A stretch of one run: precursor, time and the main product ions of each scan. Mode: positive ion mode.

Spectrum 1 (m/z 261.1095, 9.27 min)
mz <- c(88.0151, 258.7412, 259.0809, 261.1064)
intensity <- c(2, 6, 9, 100)

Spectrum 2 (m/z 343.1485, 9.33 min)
mz <- c(105.0330, 163.0754, 164.0826, 191.1857, 206.8785, 219.2048, 231.1055, 272.9534, 278.2283, 283.1477, 341.0361, 341.2549)
intensity <- c(13, 100, 10, 14, 15, 9, 11, 12, 10, 11, 13, 13)

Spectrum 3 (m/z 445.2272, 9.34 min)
mz <- c(80.9430, 179.0633, 216.9282, 233.0862, 247.2503, 249.7298, 260.0364, 287.1028, 315.0970, 333.1111, 345.1857, 371.1795, 372.1871, 389.1706, 390.1484, 441.7287, 443.1854, 443.3282, 443.4806, 445.2299)
intensity <- c(14, 21, 7, 13, 11, 13, 20, 10, 11, 16, 14, 11, 11, 13, 9, 14, 14, 42, 8, 100)

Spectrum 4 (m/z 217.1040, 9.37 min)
mz <- c(80.9506, 174.9356, 192.9788, 217.1049)
intensity <- c(24, 14, 13, 100)

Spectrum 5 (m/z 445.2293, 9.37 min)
mz <- c(107.9702, 163.1146, 259.0467, 277.0466, 287.1019, 315.0728, 315.0993, 333.0749, 333.1259, 341.2405, 344.1616, 371.1576, 389.1494, 390.1832, 391.1677, 429.1073, 441.7127, 443.2220, 443.3078, 443.3508, 443.5392)
intensity <- c(16, 9, 24, 8, 13, 10, 17, 8, 25, 8, 11, 11, 8, 12, 9, 13, 9, 11, 100, 8, 4)

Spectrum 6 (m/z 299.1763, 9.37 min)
mz <- c(253.1720, 264.2415, 282.0577, 297.2382)
intensity <- c(100, 51, 89, 70)

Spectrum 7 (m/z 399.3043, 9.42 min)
mz <- c(82.9311, 158.9691, 163.0663, 179.1816, 243.2162, 247.0830, 283.0907, 337.0769, 337.2310, 338.1211, 340.1079, 397.3054)
intensity <- c(51, 51, 81, 57, 41, 56, 100, 40, 40, 51, 41, 67)

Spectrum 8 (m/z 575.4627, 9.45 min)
mz <- c(117.0897, 173.1161, 175.1181, 233.0751, 261.0995, 317.2079, 319.0819, 319.2178, 321.2240, 337.0478, 337.0985, 338.1116, 341.1696, 365.0741, 365.1183, 366.1051, 367.1613, 376.0793, 437.1317, 490.3705, 519.2379, 568.8248, 569.9135, 573.3688, 573.4437, 575.4626)
intensity <- c(8, 8, 10, 18, 25, 9, 8, 19, 17, 9, 30, 14, 2, 10, 21, 13, 4, 4, 9, 10, 10, 4, 9, 5, 29, 100)

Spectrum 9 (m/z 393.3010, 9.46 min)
mz <- c(80.9494, 105.0778, 109.1052, 151.1467, 158.9697, 163.1603, 241.1950, 281.1678, 336.2646, 337.0854, 337.1117, 338.0992, 391.2082)
intensity <- c(29, 39, 37, 27, 34, 28, 28, 27, 19, 100, 77, 34, 24)

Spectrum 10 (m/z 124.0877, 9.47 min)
mz <- c(123.0878, 123.9655, 124.0559, 124.0858)
intensity <- c(12, 31, 9, 100)

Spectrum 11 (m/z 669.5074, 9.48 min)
mz <- c(187.0224, 257.0224, 312.1135, 337.1030, 343.0970, 343.2036, 366.1450, 367.1101, 371.2407, 385.2248, 395.3406, 397.0664, 397.3468, 411.3011, 423.1876, 423.2459, 431.4165, 476.0153, 509.2727, 515.3643, 544.8464, 550.4008, 553.3967, 582.9916, 598.4218, 599.4708, 599.7162, 600.0035, 600.4645, 633.4981, 665.5921, 666.5247, 667.2985, 667.4147, 667.4959, 667.5492)
intensity <- c(52, 40, 47, 64, 70, 92, 74, 58, 81, 57, 52, 49, 43, 77, 57, 78, 48, 45, 45, 48, 69, 53, 49, 45, 66, 68, 61, 45, 71, 36, 69, 57, 42, 100, 82, 47)

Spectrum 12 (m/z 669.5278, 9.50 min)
mz <- c(115.1040, 127.1110, 197.1147, 207.1217, 226.9536, 301.1506, 305.2867, 309.2722, 310.2786, 325.2140, 351.1597, 365.1340, 391.2126, 395.3542, 457.3058, 466.3768, 469.3461, 488.2565, 499.1051, 541.3116, 552.3514, 600.4542, 627.4426, 632.5557, 640.8021, 643.5893, 653.5557, 659.2103, 667.3409, 667.5161, 667.5685, 667.7576, 669.5249)
intensity <- c(9, 10, 6, 6, 8, 7, 7, 10, 8, 6, 12, 6, 4, 7, 9, 7, 8, 7, 5, 6, 7, 3, 4, 7, 4, 5, 5, 5, 7, 18, 5, 3, 100)

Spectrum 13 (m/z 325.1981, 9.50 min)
mz <- c(135.1144, 190.9980, 191.0688, 212.1301, 241.1425, 257.1107, 323.1260, 323.1793, 325.1985)
intensity <- c(10, 13, 4, 8, 10, 15, 14, 11, 100)

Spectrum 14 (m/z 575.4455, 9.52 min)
mz <- c(107.9638, 208.0607, 225.1637, 233.0712, 259.1270, 261.1174, 263.0900, 290.1903, 295.2204, 316.2601, 318.9550, 319.1882, 319.2258, 321.1956, 337.0992, 337.1996, 337.9533, 338.0908, 363.3269, 365.0976, 365.1224, 366.1353, 417.3548, 568.8619, 573.3925, 573.4517)
intensity <- c(46, 47, 51, 70, 18, 27, 18, 31, 14, 17, 15, 35, 100, 27, 82, 12, 12, 27, 17, 55, 51, 38, 25, 8, 23, 76)

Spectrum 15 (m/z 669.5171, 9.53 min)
mz <- c(81.0323, 167.1309, 171.0160, 217.1168, 235.2079, 274.2149, 309.2868, 365.1252, 367.1092, 383.1765, 383.2314, 387.1697, 387.2483, 411.2202, 429.0789, 429.1061, 433.3009, 481.2882, 497.3047, 525.4715, 533.3330, 546.3562, 599.4146, 639.4382, 667.4260, 667.4925, 667.5514, 667.9528, 669.5236)
intensity <- c(4, 3, 4, 5, 4, 3, 8, 4, 3, 4, 3, 3, 4, 5, 3, 4, 4, 4, 3, 3, 4, 3, 3, 3, 6, 7, 6, 3, 100)

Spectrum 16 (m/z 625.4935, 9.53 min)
mz <- c(183.1074, 201.1655, 248.1713, 282.1324, 284.2469, 291.9012, 292.9818, 297.1714, 299.1981, 317.1647, 326.1608, 326.2209, 326.2957, 331.9415, 337.0789, 337.1264, 338.1345, 343.1913, 345.1522, 365.1329, 413.2611, 424.3400, 447.2462, 457.3080, 468.3362, 478.2523, 541.0208, 565.4103, 603.5135, 620.5432, 622.0215, 622.4138, 623.4664, 625.4965)
intensity <- c(4, 6, 5, 4, 5, 4, 4, 6, 3, 1, 4, 5, 2, 5, 6, 9, 4, 5, 2, 5, 4, 3, 6, 7, 6, 5, 2, 5, 3, 1, 4, 5, 10, 100)

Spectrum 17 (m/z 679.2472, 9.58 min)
mz <- c(337.0652, 337.1051, 338.1041, 365.0560, 365.1317, 366.1366, 677.5079)
intensity <- c(10, 52, 8, 7, 100, 24, 11)

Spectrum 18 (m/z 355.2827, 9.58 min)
mz <- c(129.0868, 137.0874, 218.9261, 222.0596, 355.2822)
intensity <- c(5, 5, 7, 6, 100)

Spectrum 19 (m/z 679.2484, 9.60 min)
mz <- c(337.0563, 337.1032, 338.1061, 365.1353, 366.1389, 367.1444, 677.4570, 677.5043, 677.5474)
intensity <- c(9, 37, 9, 100, 30, 7, 5, 5, 10)

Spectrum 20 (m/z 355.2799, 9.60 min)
mz <- c(219.0374, 257.1009, 274.9962, 351.2997, 353.0794, 355.2804)
intensity <- c(10, 8, 4, 8, 6, 100)

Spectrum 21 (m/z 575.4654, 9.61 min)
mz <- c(227.1942, 233.0798, 234.8908, 261.1069, 263.1718, 291.1805, 301.7822, 319.2043, 319.2345, 337.1081, 338.1118, 365.1065, 365.1311, 366.3235, 367.1419, 369.1746, 436.9102, 438.1466, 507.4556, 511.3093, 572.3860, 572.4544)
intensity <- c(34, 30, 22, 34, 24, 23, 32, 20, 20, 100, 16, 58, 30, 5, 18, 11, 11, 10, 17, 7, 12, 12)

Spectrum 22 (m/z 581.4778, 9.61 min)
mz <- c(152.9622, 178.0729, 267.1265, 267.1630, 337.1150, 353.2930, 365.0615, 368.1329, 375.1711, 410.1807, 419.1822, 444.1683, 500.3833, 511.3927, 539.3670, 541.4357, 562.3701, 578.4131, 578.4930, 579.4046, 579.4539, 581.4769)
intensity <- c(2, 4, 6, 4, 5, 6, 7, 6, 7, 4, 3, 5, 5, 3, 3, 2, 3, 3, 8, 4, 12, 100)

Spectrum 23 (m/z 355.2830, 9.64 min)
mz <- c(320.3260, 353.1968, 353.2695, 355.2870)
intensity <- c(10, 6, 10, 100)

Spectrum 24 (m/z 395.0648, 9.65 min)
mz <- c(97.0960, 107.0874, 159.1180, 187.1895, 241.1811, 260.1081, 263.2795, 337.0475, 337.0959, 338.0900, 338.1197, 359.2252, 393.1358, 393.2606, 393.3002)
intensity <- c(13, 16, 16, 9, 11, 11, 22, 20, 100, 10, 39, 15, 16, 22, 82)

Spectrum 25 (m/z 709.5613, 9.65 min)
mz <- c(117.0890, 207.1344, 285.1024, 327.2193, 337.0992, 338.0921, 365.1359, 366.0726, 366.1380, 641.4448, 707.5400, 707.5999, 709.5648)
intensity <- c(5, 4, 6, 4, 15, 6, 100, 8, 35, 4, 4, 9, 64)

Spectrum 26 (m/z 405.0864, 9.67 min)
mz <- c(216.8864, 231.0623, 337.0416, 337.0980, 338.0611, 338.0902, 338.1177, 339.0510, 347.8134, 361.0138, 384.1378, 387.1651)
intensity <- c(4, 11, 9, 100, 10, 12, 12, 9, 5, 7, 16, 6)

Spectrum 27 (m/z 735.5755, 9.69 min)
mz <- c(161.0172, 224.2030, 311.2164, 323.1750, 337.0970, 365.1097, 365.1403, 366.0513, 366.1324, 379.2420, 392.3502, 423.0287, 433.2523, 433.2789, 451.2543, 451.3727, 453.3163, 455.9075, 461.2874, 491.3731, 511.4002, 523.9728, 525.3477, 596.3679, 597.4778, 598.4163, 599.4014, 616.4577, 619.4497, 621.3733, 632.6840, 645.4817, 696.0010, 732.5163, 733.5156, 735.5803)
intensity <- c(2, 2, 3, 3, 3, 5, 9, 2, 7, 2, 2, 2, 2, 2, 2, 3, 3, 2, 2, 2, 2, 2, 2, 5, 2, 2, 2, 2, 3, 2, 2, 2, 3, 6, 4, 100)

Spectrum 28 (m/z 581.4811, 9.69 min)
mz <- c(118.0973, 185.0962, 237.1155, 265.9633, 309.1627, 324.2933, 337.0293, 337.0827, 337.1060, 365.1016, 388.1654, 401.2161, 401.2792, 442.0388, 541.3502, 541.4242, 542.4154, 562.5242, 563.5268, 578.4891, 579.6884)
intensity <- c(39, 50, 21, 22, 14, 19, 41, 30, 23, 26, 22, 30, 25, 19, 29, 100, 36, 17, 43, 27, 6)

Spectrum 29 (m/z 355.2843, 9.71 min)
mz <- c(158.9671, 188.9930, 217.0715, 353.2449)
intensity <- c(16, 21, 67, 100)

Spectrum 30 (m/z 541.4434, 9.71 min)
mz <- c(158.9684, 177.0875, 226.9552, 251.0170, 337.0939, 338.0107, 341.2165, 345.9013, 365.1425, 375.2893, 401.2101, 401.2792, 413.0839, 538.4542, 539.3939, 539.4159, 539.4777, 541.4410)
intensity <- c(6, 6, 19, 5, 26, 4, 5, 7, 10, 2, 5, 17, 7, 24, 7, 8, 7, 100)

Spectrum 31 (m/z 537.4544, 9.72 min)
mz <- c(166.2017, 198.9728, 216.9212, 233.0727, 246.1508, 267.1564, 282.2685, 337.0665, 365.0901, 365.1496, 367.2679, 433.1917, 456.2324, 507.8171, 535.2109, 535.4295, 537.4509)
intensity <- c(6, 11, 6, 14, 12, 2, 19, 4, 8, 12, 7, 6, 5, 6, 3, 11, 100)

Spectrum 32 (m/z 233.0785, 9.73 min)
mz <- c(192.8982, 233.0761)
intensity <- c(3, 100)

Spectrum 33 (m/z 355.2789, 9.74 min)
mz <- c(188.9858, 217.0668, 241.0433, 286.0567, 287.1228, 299.0950, 311.8268, 355.2779)
intensity <- c(5, 12, 6, 11, 6, 5, 10, 100)

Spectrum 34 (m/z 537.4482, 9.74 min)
mz <- c(151.1516, 226.9170, 243.9369, 255.0500, 261.0977, 311.1149, 337.0800, 337.1154, 338.1053, 365.0710, 366.1100, 368.7579, 401.2395, 465.7866, 473.2811, 478.2302, 489.7981, 533.8003, 535.2973, 535.4448, 535.5071, 537.4490)
intensity <- c(20, 14, 15, 6, 14, 14, 13, 9, 10, 9, 4, 8, 13, 6, 9, 10, 9, 8, 13, 10, 7, 100)

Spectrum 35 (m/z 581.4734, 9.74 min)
mz <- c(218.9209, 226.9469, 240.0641, 243.0899, 250.2058, 262.2571, 263.2465, 267.1658, 268.1635, 279.1996, 281.2302, 282.2768, 300.1149, 307.2650, 311.1773, 323.3123, 365.1351, 386.8947, 396.9064, 401.2613, 417.1813, 523.0421, 538.9664, 541.3541, 541.4349, 542.3738, 542.4434, 562.4800, 563.5225, 577.3958, 579.3365, 579.3762, 579.4869, 581.4782)
intensity <- c(3, 5, 4, 3, 4, 4, 3, 4, 4, 4, 5, 2, 2, 2, 4, 2, 3, 1, 1, 2, 4, 2, 3, 2, 15, 1, 7, 2, 3, 2, 3, 2, 4, 100)

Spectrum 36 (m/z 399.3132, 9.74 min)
mz <- c(80.0133, 178.9684, 277.1770, 285.1512, 309.1764, 329.2042, 337.0818, 337.1133, 339.1083, 392.1135, 397.3235)
intensity <- c(94, 42, 52, 81, 75, 75, 61, 77, 100, 27, 53)

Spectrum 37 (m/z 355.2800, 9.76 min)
mz <- c(82.9423, 216.9198, 217.0687, 218.9701, 226.9579, 230.9731, 319.1137, 353.2514, 355.2848)
intensity <- c(12, 11, 8, 9, 18, 11, 6, 7, 100)

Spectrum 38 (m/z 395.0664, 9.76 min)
mz <- c(80.9540, 173.1147, 191.0595, 209.0743, 226.9481, 226.9637, 313.2483, 337.0246, 337.1084, 338.0946, 393.2885)
intensity <- c(5, 8, 7, 9, 10, 11, 9, 14, 100, 14, 23)

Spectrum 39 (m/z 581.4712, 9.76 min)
mz <- c(191.0459, 233.0854, 246.0737, 274.1006, 337.1072, 340.0516, 341.1272, 378.8290, 413.3859, 446.1502, 517.4916, 525.4005, 541.3958, 541.4317, 541.5010, 542.3563, 542.4421, 544.5438, 549.4362, 578.5037, 579.3505, 579.3989, 579.4658, 579.5112, 581.4790)
intensity <- c(6, 5, 8, 8, 9, 6, 7, 6, 8, 6, 9, 8, 4, 8, 2, 6, 8, 7, 6, 4, 4, 5, 7, 4, 100)

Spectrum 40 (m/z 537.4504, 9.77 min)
mz <- c(158.9662, 185.0437, 248.7893, 282.2479, 336.9888, 337.1001, 339.1338, 341.2112, 343.2202, 354.9984, 365.0429, 377.2841, 449.3325, 450.8087, 487.5903, 491.1313, 499.3780, 500.3833, 534.9127, 535.3492, 535.4263, 537.4521)
intensity <- c(3, 3, 8, 4, 5, 9, 2, 5, 7, 3, 7, 5, 6, 6, 3, 6, 5, 8, 4, 7, 6, 100)

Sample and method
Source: Homo sapiens
MS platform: maXis
Sample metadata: material: skin swab; extract: 80% methanol; method: reverse phase C18, positive ESI, maXis II; clinical group: deceased; treatment: decomposition of donor body outdoors
Study: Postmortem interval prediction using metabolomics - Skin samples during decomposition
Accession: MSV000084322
